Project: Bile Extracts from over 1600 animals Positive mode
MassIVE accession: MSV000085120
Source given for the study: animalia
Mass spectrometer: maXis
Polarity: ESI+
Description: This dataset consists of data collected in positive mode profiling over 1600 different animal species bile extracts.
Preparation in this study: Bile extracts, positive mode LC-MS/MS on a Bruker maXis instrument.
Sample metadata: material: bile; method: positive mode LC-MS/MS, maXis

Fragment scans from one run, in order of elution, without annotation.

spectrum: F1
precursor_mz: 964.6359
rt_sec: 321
mz_array: [253.1955,271.1988,379.2901,381.3146,383.3199,393.2726,394.3080,395.3008,396.3229,397.3145,399.3249,401.3384,402.3438,411.2870,412.3162,413.3163,414.3342,415.3239,417.3354,429.3002,430.3094,431.3091,447.3099,448.3138,449.3268,459.3463,463.2870,464.2900,465.2927,481.2964,482.3028,483.2867,504.3121,505.3055,506.3282,507.3215]
intensity_array: [10,5,7,9,5,12,43,26,28,9,28,18,7,30,44,21,22,9,8,18,12,7,42,12,5,5,100,27,7,79,20,7,26,7,32,9]

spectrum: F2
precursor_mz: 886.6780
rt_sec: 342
mz_array: [253.1937,255.2121,271.2071,349.2897,363.3056,367.2979,368.3036,369.3091,381.3129,385.3075,386.3119,387.3134,395.2925,396.2952,397.3068,398.3100,399.3229,403.3154,413.3027,414.3073,415.3169,416.3228,431.3109,438.3562,443.3119,466.3509,467.3535,468.3658,469.3725,471.3069]
intensity_array: [6,5,6,4,4,47,11,5,12,52,14,3,100,30,42,10,10,5,90,27,40,9,7,16,3,61,16,19,4,18]

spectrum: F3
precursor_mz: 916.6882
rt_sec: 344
mz_array: [365.2815,395.2935,396.2964,397.3074,398.3110,409.3137,411.3243,413.3033,414.3049,415.3181,416.3232,417.3244,429.3345,430.3401,433.3255,466.3509,467.3535,468.3666,469.2916,469.3688,471.3062,472.3096,473.3209]
intensity_array: [3,44,13,89,23,3,8,52,14,100,24,4,10,4,4,37,12,58,4,12,45,4,7]

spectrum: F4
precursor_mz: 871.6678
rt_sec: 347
mz_array: [113.0985,187.1495,201.1661,213.1657,239.1789,241.1935,295.2433,349.2882,350.2929,351.3044,367.2986,368.3026,369.3137,383.2949,385.3082,386.3117,387.3188,395.2935,397.3082,398.3105,403.3195,413.3031,415.3195,416.3234]
intensity_array: [5,4,4,4,5,4,4,24,7,4,100,25,11,7,85,26,6,4,39,11,5,4,26,7]

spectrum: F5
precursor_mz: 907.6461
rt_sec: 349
mz_array: [147.0588,253.1949,255.2103,379.2966,381.3150,385.2643,386.2678,395.2909,396.2979,397.3079,398.3122,399.3160,403.2740,404.2775,405.2726,406.2747,413.3041,414.3065,415.3181,416.3228,417.3262,421.2851,422.2886,423.2818,443.3111,473.3231,485.3242,486.3238,487.3397]
intensity_array: [4,7,4,7,3,12,4,12,4,100,29,7,93,25,26,6,10,3,71,18,4,57,13,15,6,4,14,4,5]

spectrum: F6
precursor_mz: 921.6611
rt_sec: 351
mz_array: [253.1947,255.2093,273.2206,381.3160,385.2633,395.2915,397.3071,398.3163,399.3233,400.3264,403.2736,404.2780,405.2705,406.2747,409.3072,410.3116,411.3238,412.3280,413.3231,415.3169,417.3351,421.2841,422.2903,423.2842,427.3183,429.3354,430.3366,457.3281,458.3296,473.3243,485.3216,486.3276,487.3369,488.3400,489.3424,499.3411]
intensity_array: [13,11,5,6,9,11,13,5,9,5,67,17,22,5,20,9,85,35,6,10,7,40,11,15,18,58,21,22,6,6,41,16,100,27,5,12]

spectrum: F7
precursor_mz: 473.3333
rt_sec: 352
mz_array: [107.0882,119.0852,135.1154,143.0879,145.1029,149.1337,157.1037,159.1166,171.1174,173.1364,183.1137,185.1320,197.1308,199.1477,201.1665,203.1826,211.1471,213.1640,225.1659,239.1816,251.1826,252.1856,253.1934,254.2009,281.2203,315.2270,385.2708,395.2943,396.2922,397.3081,403.2724,404.2804,405.2817,421.3022,423.3228,471.3105]
intensity_array: [9,6,5,5,18,4,27,13,7,8,5,8,12,5,5,5,10,12,12,8,7,7,19,5,5,7,6,100,25,5,19,6,5,9,5,17]

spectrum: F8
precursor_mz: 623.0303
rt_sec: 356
mz_array: [184.0716,204.9763,267.9448,269.9402,287.9496,289.9448,290.0063,290.9227,291.9378,292.9220,309.9550,311.9478,331.9492,333.9409,351.9625,352.9438,353.9554,373.9524,393.9705,395.9650,413.9749,415.9761,416.9646,455.9866,457.9834,475.9935,477.9865,478.9883,495.9906,539.8757,539.9230,540.0063,541.0121,558.0170,559.0197,623.0325]
intensity_array: [3,4,4,3,5,5,4,4,4,4,3,4,12,4,8,5,5,4,24,7,15,15,3,20,6,25,38,5,3,3,8,100,16,32,4,97]

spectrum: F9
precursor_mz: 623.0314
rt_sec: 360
mz_array: [125.9954,178.0845,184.0749,245.9407,247.9312,248.9791,269.9364,287.9478,289.9413,290.9255,323.2199,329.9600,331.9552,333.9523,351.9619,352.9461,353.9561,391.9753,393.9710,413.9761,415.9695,416.9554,422.1594,455.9890,457.9836,475.9910,477.9880,478.9881,494.0093,539.8646,540.0059,541.0104,542.0063,558.0181,559.0240,623.0324]
intensity_array: [5,4,4,5,3,4,3,5,8,4,6,7,12,7,11,5,7,4,22,15,12,5,9,19,9,25,42,4,5,4,91,12,4,34,4,100]

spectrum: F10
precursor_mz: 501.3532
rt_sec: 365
mz_array: [105.0677,107.0893,109.0887,119.0880,121.0691,133.1006,135.1190,147.0810,149.1252,157.1026,159.1256,171.0687,171.0902,184.0731,189.0681,189.1703,215.1810,233.1925,235.1610,244.1282,399.3293,435.1963,445.2691,455.3441,456.3561,457.2744,457.3242,458.3245,465.3002,473.3382,475.3450,483.3286,498.3216,499.2083,499.3352,501.3544]
intensity_array: [6,4,3,5,4,4,4,5,6,3,6,3,4,4,4,5,4,6,3,3,4,4,4,23,4,4,23,8,5,7,4,4,4,4,77,100]

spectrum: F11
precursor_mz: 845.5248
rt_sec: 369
mz_array: [133.0899,165.0948,184.0728,233.1924,234.1944,239.1291,253.1920,277.2188,278.1871,278.2158,313.1835,361.2207,375.2095,381.2235,393.3146,395.2368,395.2928,405.2618,419.2393,485.3194,841.5796,843.5438,845.5248]
intensity_array: [1,1,1,1,1,1,1,1,1,1,1,1,1,1,1,1,1,1,1,2,1,1,100]

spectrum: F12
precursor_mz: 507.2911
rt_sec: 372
mz_array: [104.1112,125.0035,141.0172,169.0500,184.0737,185.0438,246.0722,257.0977,273.0835,337.1617,395.1629,449.2826,450.2535,450.2929,477.2729,478.2741,479.2815,504.3591,505.1846,505.3033,507.2898]
intensity_array: [3,1,1,1,6,1,1,1,1,1,1,8,2,2,8,3,1,1,1,12,100]

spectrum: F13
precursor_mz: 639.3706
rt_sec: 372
mz_array: [184.0747,185.0765,253.1903,278.2131,317.2095,343.2216,349.2348,361.2294,581.2992,581.3665,582.3648,637.4020,639.3707]
intensity_array: [8,1,1,1,1,1,1,1,1,5,1,1,100]

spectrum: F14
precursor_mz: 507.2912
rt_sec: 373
mz_array: [104.1115,141.0187,184.0750,185.0441,257.1015,449.2440,450.2483,477.2730,478.2774,479.2755,504.3533,505.3034,507.2918]
intensity_array: [3,2,7,2,1,15,4,24,10,1,1,39,100]

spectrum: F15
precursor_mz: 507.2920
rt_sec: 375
mz_array: [104.1100,109.1072,125.0007,126.0310,133.1046,141.0135,159.1141,165.1089,171.1224,178.0857,184.0752,185.0448,185.0807,203.1419,207.1359,211.1402,225.1610,229.0650,239.0992,241.1888,246.0703,257.1036,302.1203,449.2486,449.2823,450.2516,451.2910,465.3009,477.2736,478.2381,478.2752,479.2911,504.3569,505.2177,505.3059,507.2915]
intensity_array: [3,1,1,1,1,1,1,1,1,1,6,2,1,1,1,1,1,1,1,1,1,1,1,7,7,3,1,1,8,1,2,1,1,1,18,100]

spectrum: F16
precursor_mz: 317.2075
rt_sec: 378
mz_array: [95.0951,107.0896,109.1021,119.0896,125.0653,131.0849,133.0758,133.0950,133.1116,135.1085,135.1239,147.1241,149.0222,158.0874,165.0727,170.1160,171.1227,184.0724,187.1006,187.1149,187.1616,189.0433,189.0710,197.1098,197.1334,199.1207,203.0941,213.1617,229.1058,233.1216,245.0986,253.1995,255.2399,270.1272,290.0374,315.1892]
intensity_array: [38,40,58,36,28,29,51,50,40,40,54,28,100,27,32,32,30,44,41,56,28,30,43,28,27,31,33,56,27,28,28,31,27,46,27,40]

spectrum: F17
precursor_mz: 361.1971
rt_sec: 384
mz_array: [105.0716,109.1036,111.0101,119.0893,128.9907,129.0201,130.0251,139.0088,139.9987,147.1228,157.0167,180.1031,183.1058,185.0832,187.1475,188.0733,199.1527,205.1619,209.1612,215.0323,241.0043,245.2193,257.0488,271.0855,287.1558,289.0788,294.0869,301.1206,301.1409,302.1472,319.1606,321.1872,358.3519,359.1457,359.3443,361.1976]
intensity_array: [2,3,3,2,3,24,3,5,1,1,2,2,2,5,1,1,2,1,1,1,1,2,1,4,1,1,1,1,2,1,2,1,2,2,3,100]

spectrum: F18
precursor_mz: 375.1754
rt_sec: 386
mz_array: [107.0933,109.0417,109.1057,121.1043,129.0157,147.0843,147.1192,149.0247,150.1350,153.0528,159.1086,169.0966,178.0799,181.0834,184.0771,199.1352,214.9914,216.1805,241.1100,249.1125,263.0418,270.9909,287.1584,293.2061,314.1701,332.3363,334.2804,344.2926,345.0589,355.2456,356.2602,372.3618,373.1970,373.2296,373.3548,375.1752]
intensity_array: [4,4,6,4,4,5,4,7,5,5,5,4,5,4,5,6,4,4,4,5,4,4,4,4,6,4,4,5,4,5,4,9,8,6,8,100]

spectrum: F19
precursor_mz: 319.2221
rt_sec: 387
mz_array: [107.0854,109.1091,119.0738,121.1011,131.0898,135.1125,145.1038,149.0264,161.1352,163.0574,165.0320,167.0537,171.0785,175.0576,176.0624,187.1409,189.0794,191.1021,194.0821,201.1276,207.1156,214.1310,217.1064,230.1209,235.0698,243.0929,253.0832,257.1232,271.0840,283.0941,297.0706,299.1956,314.1920,317.1681,317.2074,317.2336]
intensity_array: [36,48,38,43,43,34,35,45,28,36,46,32,40,95,39,36,58,29,31,35,28,28,49,31,29,28,28,40,100,34,60,28,28,32,55,34]

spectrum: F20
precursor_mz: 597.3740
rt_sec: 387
mz_array: [192.1033,301.1402,302.1427,319.2232,320.2260,321.2310,595.3802]
intensity_array: [4,41,6,100,19,4,32]

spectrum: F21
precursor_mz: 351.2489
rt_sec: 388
mz_array: [107.0906,109.1054,111.0496,119.0880,135.0487,143.0522,143.0892,147.1157,149.0223,149.1279,159.1233,165.0176,175.0206,177.1582,181.1179,182.0806,185.1407,191.0211,191.0708,192.0775,200.1585,201.1255,209.0997,209.1193,212.0956,213.1693,215.1884,223.1316,225.1647,251.1801,257.2397,277.2605,297.0608,304.1331,349.2354,351.2440]
intensity_array: [7,8,4,4,6,6,6,6,5,6,5,12,4,7,6,5,6,5,52,4,6,5,7,7,6,8,5,16,5,6,4,5,4,5,6,100]

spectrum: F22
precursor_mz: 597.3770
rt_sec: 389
mz_array: [301.1395,302.1411,319.2230,320.2255,321.2278,595.3806]
intensity_array: [44,10,100,22,3,66]

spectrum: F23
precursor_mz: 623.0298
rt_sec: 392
mz_array: [125.9948,184.0755,245.9351,247.9353,265.9445,287.9498,289.9413,292.9206,301.1416,309.9525,319.2261,331.9554,333.9392,343.2226,345.2381,346.2720,351.2485,351.9554,352.9451,353.9558,373.9685,393.9691,413.9723,415.9693,455.9266,455.9861,457.9713,475.9960,477.9893,478.9891,540.0063,541.0062,558.0190,559.0226,621.3842,623.0302]
intensity_array: [5,8,4,4,4,7,10,5,13,4,14,9,4,4,4,6,6,7,6,5,4,25,9,17,6,25,5,25,41,6,100,11,36,7,4,83]

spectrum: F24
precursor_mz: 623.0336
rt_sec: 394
mz_array: [184.0754,247.9385,269.9355,287.9504,289.9440,291.9395,293.2079,301.1400,309.9489,321.2372,329.2122,331.9521,333.9391,346.2756,351.1905,351.9651,352.9498,353.9600,373.9604,391.9788,393.9716,395.9686,411.9823,413.9318,413.9790,415.9718,455.9886,457.9842,475.9911,477.9905,478.9885,540.0065,541.0051,558.0140,559.0235,623.0316]
intensity_array: [7,5,6,6,8,5,4,9,4,5,5,15,4,20,10,5,5,5,5,5,21,5,5,4,17,14,20,7,24,47,4,100,13,33,7,88]

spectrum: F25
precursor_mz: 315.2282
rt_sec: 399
mz_array: [97.0612,105.0736,107.0891,133.1037,145.0787,145.1072,147.0817,147.1171,149.0273,153.0885,159.0844,159.1214,160.0945,171.1173,173.1331,175.0558,175.1512,177.1638,183.0850,187.0727,187.1570,188.0480,188.0729,213.1374,227.0643,239.0819,241.0690,247.2483,253.0991,256.2093,257.1890,270.1697,286.1526,296.1572,313.2215,315.2278]
intensity_array: [4,4,5,6,4,8,5,8,12,5,4,7,7,4,12,5,7,5,8,6,5,5,10,4,4,4,4,8,5,5,6,4,5,6,8,100]

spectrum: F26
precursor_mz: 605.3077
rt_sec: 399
mz_array: [245.0788,246.0821,301.1407,302.1431,305.2064,327.1554,328.1565,341.3057,342.3092]
intensity_array: [66,9,45,10,9,100,19,3,4]

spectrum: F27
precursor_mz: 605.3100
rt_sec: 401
mz_array: [111.0389,111.1150,165.0928,184.0690,189.0171,245.0782,245.1501,246.0846,247.0873,261.2249,277.2144,301.1414,302.1453,303.1429,305.1219,305.2096,306.2065,309.2121,316.1573,321.1703,321.2333,322.2420,325.2038,326.2133,327.1562,327.2322,328.1097,328.1592,329.1511,329.2393,339.2470,342.3048,351.2529,602.3195,603.2983,603.3737]
intensity_array: [3,4,4,4,4,80,5,15,4,4,3,88,12,3,3,35,7,3,3,4,19,7,3,4,100,10,4,33,7,9,3,19,5,4,3,6]

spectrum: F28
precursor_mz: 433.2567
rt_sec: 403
mz_array: [107.0833,109.1047,125.0056,127.0635,135.1190,147.1209,150.0585,155.0327,159.1181,166.1015,171.1165,183.0694,185.1301,187.1461,199.1384,213.1484,213.1664,215.1797,218.1227,225.1632,227.0889,227.1782,232.1096,233.1574,246.1116,264.1235,271.2251,282.2782,321.1270,391.1024,392.1063,397.2782,431.2031,431.2713,431.3517,433.2546]
intensity_array: [3,3,2,2,2,2,2,3,3,2,3,3,3,3,3,2,3,3,2,2,3,4,4,3,5,2,2,4,5,10,2,2,2,4,2,100]

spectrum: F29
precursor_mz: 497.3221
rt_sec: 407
mz_array: [133.1022,135.0813,137.0516,145.1054,147.1153,159.1200,171.1175,173.1331,178.0893,184.0740,187.1453,191.1125,203.1754,213.1661,217.0864,217.1998,221.1361,227.2047,236.1261,275.1322,277.1399,278.1490,291.1573,293.1507,328.2857,376.2430,425.3440,451.2844,467.2828,494.3112,494.3362,494.3946,495.2552,495.3024,495.3429,497.3229]
intensity_array: [3,3,4,8,3,4,3,5,6,22,5,3,3,3,4,3,3,4,3,7,100,17,3,5,4,3,4,4,5,4,6,5,4,15,13,89]

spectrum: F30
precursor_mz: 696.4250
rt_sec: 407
mz_array: [121.1066,142.9405,163.0749,179.0924,184.0690,245.0797,291.2321,301.1447,323.2340,351.2538,352.2779,365.1034,365.1929,365.2538,366.1968,399.2001,401.2320,425.2130,426.1469,426.2183,427.1855,427.2115,453.2929,476.2794,490.2509,492.1156,492.2353,493.1465,493.1993,493.2416,494.2504,693.3887,694.4120,694.4442,694.4791,696.4247]
intensity_array: [5,3,3,3,6,4,3,3,4,6,3,3,12,4,7,12,4,72,3,16,4,4,3,4,4,4,100,3,7,35,6,3,5,6,4,40]

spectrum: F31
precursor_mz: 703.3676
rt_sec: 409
mz_array: [184.0738,281.1353,301.1381,365.1930,366.1980,425.2122,426.2163,427.2208]
intensity_array: [24,5,3,15,3,100,18,3]

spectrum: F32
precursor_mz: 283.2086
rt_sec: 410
mz_array: [95.0914,107.0894,109.1046,111.0884,119.0910,121.1049,123.1106,131.0886,133.1043,135.1188,137.0999,138.0852,150.0001,151.0296,171.0826,171.1179,173.1343,175.0525,181.1029,185.1369,192.0957,193.1062,197.0942,197.1317,199.1173,201.1324,205.1952,213.0782,213.1290,214.1276,215.1885,223.1104,227.1507,228.1429,242.1642,281.1877]
intensity_array: [6,12,7,11,10,11,5,5,7,18,6,5,5,7,46,5,6,8,7,7,7,6,9,10,8,8,5,10,100,37,10,8,5,8,5,11]

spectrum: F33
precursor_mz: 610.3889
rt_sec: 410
mz_array: [121.1040,178.0900,291.2282,301.1395,305.2021,329.1708,330.1831,331.1717,331.2194,331.2335,333.2341,335.2417,378.1497,378.1776,406.2017,407.2019,408.2090,608.4563,610.3868]
intensity_array: [4,4,3,18,8,7,3,3,4,4,5,4,3,6,100,25,6,4,26]

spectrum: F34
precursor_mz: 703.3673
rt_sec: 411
mz_array: [184.0744,185.0739,301.1417,341.1770,365.1936,366.1578,379.2661,425.2116,426.2179,427.3207,700.4615]
intensity_array: [100,6,4,3,23,3,4,81,18,4,4]

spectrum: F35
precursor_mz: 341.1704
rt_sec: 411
mz_array: [171.0047,187.1149,199.1159,213.1341,245.0785,246.0798,341.1697]
intensity_array: [5,9,3,3,100,14,24]

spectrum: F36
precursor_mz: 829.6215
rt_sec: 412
mz_array: [184.0722,213.1624,245.0726,253.1996,255.2129,337.2511,338.2605,341.1689,347.2715,349.2885,351.3080,355.2637,367.2980,368.3045,369.3123,385.3053,386.3107,425.2130,426.2169,427.3145,509.3363,511.2418,511.3025,511.3430,513.3509,703.5354,704.5505,721.5582,722.5578,739.5677,740.5705,757.5585,758.5839,775.5468,775.5883,776.5966]
intensity_array: [40,9,14,19,10,58,16,28,13,31,14,42,48,18,11,19,11,100,21,38,9,9,13,10,24,12,10,55,29,59,28,31,18,9,19,10]

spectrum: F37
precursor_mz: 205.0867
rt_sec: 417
mz_array: [107.0810,121.0341,122.0386,122.0987,124.9973,149.0246,149.0976,150.0310,160.0206,191.0849]
intensity_array: [4,41,3,4,4,100,3,10,3,3]

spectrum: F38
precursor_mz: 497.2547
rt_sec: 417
mz_array: [109.1027,149.0247,150.0323,167.0341,184.0739,195.0205,222.9963,223.0960,241.0007,246.0916,259.0164,261.0497,271.0833,276.1481,277.1394,278.1400,279.0484,297.0640,298.0542,315.0228,315.0753,316.0792,320.0814,371.0132,389.0095,409.3147,410.3083,427.0668,445.0824,483.1259,484.1362,494.3474,494.3930,495.3137,495.3446,495.4035]
intensity_array: [4,100,11,4,12,8,4,8,6,4,4,5,17,4,27,5,8,83,9,6,35,6,4,6,6,5,4,20,6,15,7,6,6,13,18,9]

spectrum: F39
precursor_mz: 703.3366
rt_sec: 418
mz_array: [171.0085,184.0743,245.0782,246.0826,273.0278,274.0327,341.1702,342.1761,385.1535]
intensity_array: [4,29,73,10,35,4,100,21,11]

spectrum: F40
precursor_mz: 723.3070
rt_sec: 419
mz_array: [184.0719,245.0784,246.0846,297.0681,341.1685,342.1744,365.2694,382.1901,391.2491,401.2272,403.2350,404.2387,404.2570,405.1175,405.2463,405.2701,406.1245,407.2401,407.2787,407.3136,721.4694]
intensity_array: [15,62,7,10,100,17,5,3,3,4,11,3,4,45,6,6,11,5,5,5,3]
